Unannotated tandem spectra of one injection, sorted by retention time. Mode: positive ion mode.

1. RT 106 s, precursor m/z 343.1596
105.035 100
106.036 7
139.041 2
140.048 4
163.078 93
164.081 7
181.051 12
182.058 2
215.023 4

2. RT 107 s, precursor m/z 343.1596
95.050 3
105.035 93
106.037 4
140.046 5
163.078 100
164.083 9
179.005 3
181.053 17
181.087 2
215.025 3

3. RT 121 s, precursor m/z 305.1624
105.036 1
122.039 2
134.037 1
137.061 21
138.066 1
149.061 1
153.074 1
155.036 1
181.066 1
197.016 1
213.098 1
215.028 1
217.043 1
305.163 100

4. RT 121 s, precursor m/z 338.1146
105.034 41
131.005 18
149.016 35
149.063 21
151.010 48
169.021 20
217.078 17
338.115 100

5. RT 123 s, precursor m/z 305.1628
105.036 2
122.037 2
137.062 22
138.066 2
149.066 1
153.073 1
181.067 1
197.017 1
217.042 1
305.163 100

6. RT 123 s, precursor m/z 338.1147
105.034 34
131.000 24
149.016 13
149.062 11
151.010 23
155.004 16
167.028 21
191.029 25
215.027 36
217.040 18
235.056 14
247.058 12
338.115 100

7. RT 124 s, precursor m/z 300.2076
89.061 48
105.037 8
130.067 5
133.089 17
137.062 100
138.066 7
177.115 9
181.071 9
213.104 7
215.031 9
283.180 5

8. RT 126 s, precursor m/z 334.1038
105.035 26
106.039 2
131.002 1
137.061 1
149.014 1
149.062 100
150.067 9
169.023 1
179.005 1
197.016 3
215.027 2
216.033 1

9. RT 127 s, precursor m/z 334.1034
95.049 1
105.035 28
106.040 2
137.064 1
149.012 1
149.062 100
150.066 10
151.068 1
167.073 2
197.015 2
215.027 5

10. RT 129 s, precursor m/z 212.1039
77.040 3
84.959 4
95.050 9
105.035 100
106.037 10
149.062 45
150.065 10
165.139 4

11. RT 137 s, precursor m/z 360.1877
105.034 61
106.037 9
140.052 7
149.062 6
153.058 9
163.079 91
164.079 5
181.053 100
182.056 9
197.089 5
259.057 5

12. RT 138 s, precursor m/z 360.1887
105.035 57
140.050 9
153.061 4
155.072 6
163.078 68
167.029 4
181.053 100
182.056 17

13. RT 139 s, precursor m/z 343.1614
105.036 100
106.037 7
125.062 3
140.049 3
149.063 3
153.057 10
154.068 4
163.079 96
164.083 10
181.053 18
185.085 11
267.059 3

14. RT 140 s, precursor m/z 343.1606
105.035 100
106.039 6
107.043 2
128.071 2
140.049 2
153.059 5
163.079 85
164.080 8
181.054 15
185.085 7
215.029 2
217.082 3
243.059 3

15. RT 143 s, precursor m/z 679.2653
163.078 1
243.103 1
337.112 55
338.117 12
339.118 2
365.144 100
366.146 19
367.147 1
391.093 1
485.084 1

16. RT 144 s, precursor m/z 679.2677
243.106 2
337.112 54
338.070 2
338.114 13
339.117 2
365.145 100
366.146 25
367.149 4
391.096 1

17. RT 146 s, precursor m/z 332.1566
105.035 27
106.038 2
137.064 2
149.063 100
150.067 10
167.072 1
197.016 2
215.032 1
303.149 6

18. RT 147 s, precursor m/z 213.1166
77.040 11
95.052 13
103.056 8
105.036 100
106.039 18
107.050 15
115.055 3
123.046 10
149.062 34
150.065 7
151.042 8
154.066 5
167.073 47
168.073 5

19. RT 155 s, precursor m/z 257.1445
79.054 3
103.060 3
105.071 29
107.049 3
109.068 4
122.040 8
133.067 31
134.073 3
137.063 100
138.066 10
149.015 3
149.065 3
163.080 6
165.096 9

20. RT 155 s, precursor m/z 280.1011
92.051 36
93.057 4
95.062 4
108.047 59
109.050 4
110.062 5
122.074 9
124.090 100
125.092 8
156.015 47
186.038 14
204.049 63
205.051 5
213.119 19

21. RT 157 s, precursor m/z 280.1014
92.051 37
95.063 5
108.047 60
109.050 5
110.062 6
122.074 8
123.081 4
124.090 100
125.092 8
156.015 47
186.038 14
204.049 59
205.052 6
213.119 19

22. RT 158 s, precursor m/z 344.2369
89.062 100
90.065 4
103.042 3
105.036 66
106.041 4
133.089 71
163.079 69
164.084 9
177.116 19
195.128 4
217.082 4
279.099 3
283.179 4
327.208 8

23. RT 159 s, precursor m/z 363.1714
105.036 6
149.068 2
163.080 4
215.029 2
226.057 1
243.059 2
261.069 2
267.063 1
305.165 27
306.168 4
335.056 3
347.171 4
353.067 3
363.172 100

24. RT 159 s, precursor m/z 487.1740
105.034 1
146.071 2
207.100 1
209.083 32
210.086 4
226.032 2
265.164 2
279.099 2
281.144 1
299.131 1
301.080 100
302.084 15
303.077 8
319.093 1

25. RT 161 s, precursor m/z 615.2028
149.065 1
299.148 1
301.081 13
302.085 2
337.113 100
337.164 2
338.116 17
339.117 2

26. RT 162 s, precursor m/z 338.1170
105.037 21
147.046 45
149.016 20
151.013 20
152.070 16
167.024 27
215.025 17
223.096 15
233.079 28
245.077 17
257.076 21
338.117 100

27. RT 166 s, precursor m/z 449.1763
130.067 29
139.041 6
146.061 7
149.066 7
151.042 7
183.096 36
184.079 93
185.080 9
188.077 10
229.103 100
230.105 17
233.085 8
257.096 7
447.195 7

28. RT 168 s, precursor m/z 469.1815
105.036 24
140.050 23
155.074 27
167.075 44
181.054 26
185.046 22
201.040 17
212.124 45
213.118 30
232.077 43
234.092 49
259.087 18
261.116 31
469.179 100

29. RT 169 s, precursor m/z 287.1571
91.056 5
103.058 9
105.074 8
107.053 24
135.083 13
154.066 5
163.079 23
167.025 4
167.074 100
168.078 10
180.084 9
193.091 5
195.107 18
211.104 4

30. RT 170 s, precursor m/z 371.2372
89.062 100
90.062 7
105.036 5
107.073 5
133.089 66
149.064 9
163.078 3
167.028 4
177.117 19
181.052 3
205.095 3
369.189 4

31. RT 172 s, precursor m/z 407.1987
146.031 1
149.064 1
151.043 1
181.057 1
187.081 1
233.076 1
235.099 1
249.119 5
349.145 1
349.192 23
350.195 4
351.196 1
391.204 1
407.199 100

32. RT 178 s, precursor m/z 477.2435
137.063 14
213.053 8
231.061 11
233.083 8
244.124 6
249.072 21
259.092 7
262.133 9
263.135 6
265.150 7
267.162 9
305.098 7
387.142 14
477.245 100

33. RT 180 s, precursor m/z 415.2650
89.063 100
99.043 9
123.118 12
133.089 66
177.117 17
202.114 33
231.060 13
233.084 10
239.131 51
241.113 13
249.073 20
259.090 16
277.103 13
413.221 9

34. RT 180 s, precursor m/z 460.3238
89.062 27
103.041 16
105.036 14
127.043 12
133.089 17
184.080 16
213.049 15
229.083 11
231.061 58
247.092 25
249.072 71
287.086 37
305.099 100
306.105 11

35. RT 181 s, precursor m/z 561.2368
213.050 10
231.060 47
232.064 4
249.071 82
250.076 7
267.083 3
277.074 2
337.114 16
338.113 2
387.143 100
388.147 17
389.151 4
405.149 6
527.174 4

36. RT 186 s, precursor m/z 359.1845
105.036 74
107.053 10
137.063 42
151.081 13
161.065 45
163.080 100
189.098 29
197.053 9
199.070 17
215.063 26
217.081 57
233.077 60
235.092 55
253.128 13

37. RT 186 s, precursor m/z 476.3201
87.047 5
89.062 90
90.065 4
133.089 100
134.093 7
177.118 33
178.121 4
183.098 3
184.081 10
216.128 5
221.145 8
229.104 10
459.293 15
460.295 4

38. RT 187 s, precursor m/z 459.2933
87.046 10
89.062 100
90.065 5
107.073 4
117.096 2
133.090 89
134.092 4
175.100 2
177.117 25
215.065 2
221.146 3
233.080 6
249.120 5
275.094 2

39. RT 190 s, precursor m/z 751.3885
126.057 18
138.058 100
139.061 14
144.071 14
168.071 56
186.080 26
199.114 8
204.093 58
294.190 14
312.203 9
366.150 39
367.154 7
545.307 63
546.312 18

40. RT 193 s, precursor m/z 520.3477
87.047 6
89.062 85
90.066 5
131.074 4
133.090 100
134.093 7
175.102 3
177.117 39
181.055 3
221.145 7
337.113 4
503.322 18
504.324 5
520.347 3

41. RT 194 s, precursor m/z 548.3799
89.062 20
126.025 4
133.089 31
134.094 4
177.116 14
181.054 8
213.131 5
233.086 19
307.158 5
323.157 6
337.114 100
338.118 25
503.319 14
548.379 18

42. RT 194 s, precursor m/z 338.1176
105.036 28
149.019 26
181.054 29
215.033 39
229.084 19
259.017 22
323.206 37
336.197 21
338.119 100

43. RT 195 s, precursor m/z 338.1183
99.046 22
149.064 32
167.030 20
181.054 22
187.082 19
215.027 28
219.086 20
230.081 22
231.094 18
247.093 45
249.118 31
255.122 45
267.070 17
338.120 100

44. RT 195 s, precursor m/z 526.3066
123.047 13
137.064 6
181.055 37
247.091 6
265.125 14
265.149 25
267.165 45
268.171 14
269.150 7
281.142 6
283.162 16
307.163 9
337.114 14
526.305 100

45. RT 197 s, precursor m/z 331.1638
105.036 26
137.063 29
149.064 100
150.068 11
151.080 16
189.096 5
195.086 9
221.104 7
225.097 7
227.113 13
253.094 12
253.130 11
255.110 8
285.120 7

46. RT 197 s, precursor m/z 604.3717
87.047 36
89.063 43
133.090 100
137.062 20
155.073 42
177.117 27
181.054 51
249.118 22
265.149 23
291.133 42
293.140 27
337.115 59
365.148 53
587.341 50

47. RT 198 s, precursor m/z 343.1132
97.033 3
105.036 17
109.032 2
123.048 3
138.035 2
140.051 11
153.059 7
155.074 4
163.080 19
171.071 4
181.055 100
182.058 9
183.061 2
199.067 3

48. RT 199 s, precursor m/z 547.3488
87.046 7
89.062 75
107.071 3
131.073 6
133.090 100
134.094 10
177.118 29
181.055 7
233.087 7
285.140 6
319.112 4
337.116 43
338.117 13
545.219 4

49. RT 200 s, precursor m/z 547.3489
87.047 12
89.062 63
133.090 82
177.118 24
233.087 20
245.077 12
263.086 12
267.165 42
301.107 15
307.161 24
319.115 49
337.114 100
338.118 20
545.280 16

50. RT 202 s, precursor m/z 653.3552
337.114 78
338.072 1
338.118 15
339.118 2
653.355 100

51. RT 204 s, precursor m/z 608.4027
87.046 5
89.062 52
131.073 6
133.090 100
134.093 6
177.118 42
221.146 8
265.172 4
267.165 58
268.169 8
365.149 9
591.376 23
592.378 6
608.405 9

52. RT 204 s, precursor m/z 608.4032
87.047 4
89.062 52
90.066 4
131.075 4
133.090 85
134.092 6
177.117 38
221.145 9
267.165 100
268.169 12
365.147 16
591.376 20
592.378 5
608.409 6

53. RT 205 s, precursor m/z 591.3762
87.047 7
89.062 94
90.068 5
131.075 7
133.089 100
134.093 5
175.103 4
177.117 25
267.165 30
275.097 12
337.116 14
349.177 6
351.189 6
365.140 5

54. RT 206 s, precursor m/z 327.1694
95.052 13
133.069 16
135.083 12
137.063 100
145.071 13
149.100 11
151.079 17
163.080 31
247.087 12
283.131 11
301.143 15
307.208 13
325.174 19
325.210 47

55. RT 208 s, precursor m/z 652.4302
87.047 4
89.062 36
131.074 4
133.090 72
134.093 5
175.102 5
177.117 37
221.145 7
265.172 4
337.115 100
338.118 18
635.403 18
636.404 6
652.427 11

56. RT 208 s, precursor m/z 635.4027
87.046 8
89.062 71
90.065 4
133.090 100
134.093 7
175.102 7
177.118 37
221.144 5
291.129 4
307.160 5
321.141 8
323.162 5
337.112 7
635.404 5

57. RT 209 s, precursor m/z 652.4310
89.062 12
131.073 2
133.090 22
134.093 2
177.116 7
221.144 2
307.161 3
337.115 100
338.119 19
339.123 3
365.146 1
635.404 4
636.406 1
652.427 2

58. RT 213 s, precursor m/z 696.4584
87.046 5
89.062 54
90.066 4
131.074 6
133.090 100
134.093 6
175.102 7
177.118 40
178.121 4
221.146 10
511.237 15
679.431 23
680.429 5
696.460 18

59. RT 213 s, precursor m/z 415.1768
171.038 3
189.048 5
205.092 3
209.054 6
227.066 32
228.069 2
245.077 81
246.082 10
247.080 2
263.088 100
264.092 9
265.087 2
281.100 6
415.174 7

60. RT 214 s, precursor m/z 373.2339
95.088 16
109.104 72
119.088 18
123.084 13
133.105 24
135.121 100
137.100 35
149.064 13
149.136 16
151.117 14
151.152 40
175.153 53
193.164 84
211.176 93

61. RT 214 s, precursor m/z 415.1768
145.068 7
167.075 17
173.065 16
189.048 7
190.069 9
205.094 9
217.091 9
227.065 28
245.077 76
263.089 100
264.092 7
280.095 10
281.099 15
283.095 7

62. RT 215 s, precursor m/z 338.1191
91.055 24
121.068 26
125.062 25
125.101 33
133.033 30
133.103 26
149.062 27
153.064 25
160.046 26
175.091 25
197.021 26
197.051 25
245.077 31
338.120 100

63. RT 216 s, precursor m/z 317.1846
105.037 19
105.073 2
107.052 100
108.056 7
121.068 3
133.069 24
134.072 2
145.069 6
147.085 11
149.064 50
150.067 6
159.085 2
161.101 4
187.117 7

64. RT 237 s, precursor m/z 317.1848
149.064 100
150.068 9
163.080 14
209.160 12
211.103 12
233.086 74
234.089 8
249.154 13
277.113 14
281.162 18
283.162 8
299.173 6
311.090 6
315.133 14

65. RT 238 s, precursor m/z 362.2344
105.036 83
106.040 10
110.075 8
137.066 8
149.099 9
156.082 8
163.081 100
164.084 14
197.018 8
215.029 9
251.088 16
277.109 13
317.096 12
362.234 8

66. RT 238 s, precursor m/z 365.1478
105.037 15
110.074 100
156.081 45
249.118 14
259.094 18
299.087 18
302.195 21
317.102 17
347.196 24
348.203 14
349.205 20
363.187 33
363.225 36
365.148 74

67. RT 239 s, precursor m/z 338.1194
105.036 22
119.089 24
131.091 24
135.084 19
197.018 18
203.068 20
209.088 25
259.088 18
275.065 55
277.107 27
297.052 38
335.189 28
336.200 39
338.116 100

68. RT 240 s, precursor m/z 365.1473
93.046 9
105.038 12
110.075 100
147.121 10
156.083 31
161.102 9
243.106 9
267.060 10
302.193 17
347.195 10
349.209 19
363.191 21
363.224 33
365.147 82

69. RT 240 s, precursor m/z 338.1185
81.072 16
105.034 19
135.085 23
167.073 17
215.031 33
229.080 17
247.089 28
259.095 20
261.112 20
275.065 18
319.198 28
335.194 25
336.196 29
338.118 100

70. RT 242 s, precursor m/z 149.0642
77.041 19
78.045 2
95.051 33
96.056 2
103.057 11
105.037 100
106.041 8
131.052 3
149.065 13

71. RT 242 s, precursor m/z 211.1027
77.040 5
91.057 3
93.073 1
95.051 12
95.089 1
99.083 1
105.037 100
105.071 3
106.040 7
133.103 1
149.064 40
149.102 1
150.067 6

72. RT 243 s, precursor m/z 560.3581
89.063 41
102.070 17
124.086 22
133.090 46
149.063 16
177.117 17
233.084 8
249.153 23
337.117 100
338.112 10
347.191 7
351.193 7
462.272 8
557.312 9

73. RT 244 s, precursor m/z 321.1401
95.052 5
123.046 5
305.185 9
319.162 5
321.141 100

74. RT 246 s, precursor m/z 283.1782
95.052 6
105.036 8
105.073 6
107.052 100
108.053 8
109.068 11
121.067 7
123.084 7
125.101 7
133.067 12
147.085 15
179.008 5
197.020 7
215.030 13

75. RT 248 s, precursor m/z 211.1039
77.041 3
91.055 2
93.073 3
95.052 10
95.087 1
105.037 100
106.040 5
107.088 3
117.075 1
130.083 1
133.107 1
135.086 2
149.065 37
150.068 4

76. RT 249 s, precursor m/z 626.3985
107.052 6
133.092 4
151.044 32
152.047 3
169.055 4
313.101 3
337.118 3
393.982 3
541.027 8
542.031 2
559.031 3
622.047 6
623.052 100
624.055 20

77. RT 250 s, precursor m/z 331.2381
95.050 1
97.067 4
105.036 30
106.040 2
107.053 2
109.068 4
119.090 2
125.063 2
133.070 1
137.064 1
145.104 1
149.065 100
149.100 2
150.068 14

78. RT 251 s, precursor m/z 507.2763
86.099 41
97.067 23
109.067 20
120.084 86
133.065 31
233.171 100
246.156 21
261.169 55
271.212 21
295.215 26
313.225 90
314.230 24
331.238 90
332.242 32

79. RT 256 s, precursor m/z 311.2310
105.036 39
107.088 9
123.084 11
125.064 16
125.100 12
127.116 8
133.106 8
135.120 9
137.100 12
149.064 100
149.101 14
163.117 11
291.223 9
309.234 11

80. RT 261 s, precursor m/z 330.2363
105.036 28
121.103 3
123.085 3
125.063 9
127.114 4
149.064 100
149.101 4
150.067 5
163.115 3
181.127 3
191.111 4
209.123 21
210.128 2
295.197 3

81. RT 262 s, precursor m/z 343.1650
105.037 100
106.041 8
107.088 6
114.040 9
123.084 6
125.100 8
133.102 6
149.101 7
155.111 6
160.047 10
163.080 89
164.085 10
275.210 5
293.218 5

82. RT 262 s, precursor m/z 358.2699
105.036 83
107.088 6
123.084 10
125.064 7
135.117 7
149.065 8
149.101 14
159.129 7
163.080 100
163.120 8
164.081 8
209.125 15
215.029 8
356.289 6

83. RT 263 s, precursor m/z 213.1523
77.040 9
84.961 3
91.056 6
95.052 13
99.046 3
105.036 100
105.074 4
106.040 11
107.089 5
133.103 3
135.121 5
149.064 47
150.068 3

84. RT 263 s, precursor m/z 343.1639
95.052 5
105.036 98
105.072 5
106.039 9
107.087 6
123.083 5
131.089 5
147.121 9
149.102 5
155.111 5
163.080 100
164.084 9
255.099 6
291.121 10

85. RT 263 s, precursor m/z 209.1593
77.040 6
91.055 3
95.051 11
105.036 100
105.073 4
106.039 4
107.088 2
109.067 2
133.104 4
135.118 2
149.064 48
150.069 2
152.136 3
203.066 2

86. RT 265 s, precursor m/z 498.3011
126.025 65
161.137 23
173.137 18
199.154 20
208.071 17
261.117 100
262.120 17
314.151 15
337.262 37
338.265 17
355.275 20
462.277 35
464.295 21
496.276 14

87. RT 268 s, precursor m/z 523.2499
95.090 2
147.120 3
149.136 3
169.053 5
245.143 3
261.114 3
425.280 100
426.284 32
427.285 5
443.291 32
444.292 8
520.363 3
521.315 6
523.249 31

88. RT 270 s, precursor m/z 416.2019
89.062 3
99.047 7
105.036 14
125.096 3
133.103 3
145.053 6
149.064 100
149.098 4
150.065 10
157.105 3
159.125 3
233.109 6
253.197 3
414.348 39

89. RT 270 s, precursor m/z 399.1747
89.062 7
93.074 7
105.037 16
135.087 6
143.089 6
145.052 9
149.064 100
150.067 12
161.135 8
165.095 7
171.124 5
177.095 5
209.122 5
215.029 5

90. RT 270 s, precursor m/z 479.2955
95.087 6
105.036 15
145.103 4
159.121 5
163.079 100
164.084 10
225.109 5
239.135 21
261.119 8
283.245 7
284.253 4
286.137 4
450.214 8
477.297 4

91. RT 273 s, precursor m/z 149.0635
77.040 20
95.051 21
105.037 100
106.044 6
149.063 19

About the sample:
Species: Homo sapiens
MS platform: maXis
Preparation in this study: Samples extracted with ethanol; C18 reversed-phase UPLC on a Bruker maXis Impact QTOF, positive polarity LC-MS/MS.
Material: feces
Method: C18 RP-UPLC maXis Impact positive mode
Clinical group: healthy late preterm infant
